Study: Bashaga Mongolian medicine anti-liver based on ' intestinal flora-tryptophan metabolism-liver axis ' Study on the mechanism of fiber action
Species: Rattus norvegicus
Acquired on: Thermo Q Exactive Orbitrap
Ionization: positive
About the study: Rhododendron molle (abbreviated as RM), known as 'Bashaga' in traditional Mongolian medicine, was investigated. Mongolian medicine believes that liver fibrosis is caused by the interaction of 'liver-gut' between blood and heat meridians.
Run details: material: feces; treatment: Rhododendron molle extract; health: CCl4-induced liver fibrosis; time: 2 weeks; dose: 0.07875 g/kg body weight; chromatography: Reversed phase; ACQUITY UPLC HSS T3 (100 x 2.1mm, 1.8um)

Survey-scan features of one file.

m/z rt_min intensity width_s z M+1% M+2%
277.1394 1.75 2.0e5 22 - - -
158.0925 1.75 2.0e5 17 - - -
233.1496 1.75 1.9e5 6 - - -
317.1454 1.75 1.9e5 15 - - -
228.0979 1.75 1.9e5 13 - - -
275.1238 1.75 1.8e5 19 - - -
258.0974 1.75 1.8e5 19 - - -
213.1234 1.75 1.7e5 15 - - -
110.0605 1.75 1.7e5 24 - - -
261.1082 1.75 1.7e5 19 - - -
140.0707 1.79 1.9e6 11 - - -
176.0919 1.79 1.5e6 13 - - -
160.1333 1.79 1.4e6 13 - - -
154.0499 1.79 1.3e6 9 - - -
269.1132 1.79 1.2e6 9 - - -
266.1598 1.79 1.2e6 11 - - -
149.1304 1.79 1.1e6 11 - - -
320.1450 1.79 8.9e5 11 - - -
290.1346 1.79 7.4e5 11 - - -
204.1231 1.79 7.2e5 11 - - -
184.0606 1.79 6.4e5 15 - - -
245.1132 1.79 6.0e5 13 - - -
219.0977 1.79 5.9e5 11 - - -
123.0556 1.79 5.6e5 15 - - -
187.1077 1.79 5.1e5 13 - - -
129.1024 1.79 5.0e5 9 - - -
142.0863 1.79 4.8e5 15 - - -
128.0708 1.79 4.5e5 15 - - -
170.0812 1.79 4.5e5 13 - - -
230.0958 1.79 4.4e5 11 - - -
171.0765 1.79 4.3e5 13 - - -
216.0979 1.79 4.2e5 13 - - -
246.1812 1.79 4.1e5 13 - - -
142.0632 1.79 4.0e5 11 - - -
185.0921 1.79 3.9e5 15 - - -
310.1497 1.79 3.8e5 9 - - -
217.1184 1.79 3.7e5 11 - - -
215.1028 1.79 3.6e5 11 - - -
196.0718 1.79 3.4e5 9 - - -
215.1266 1.79 3.4e5 13 - - -
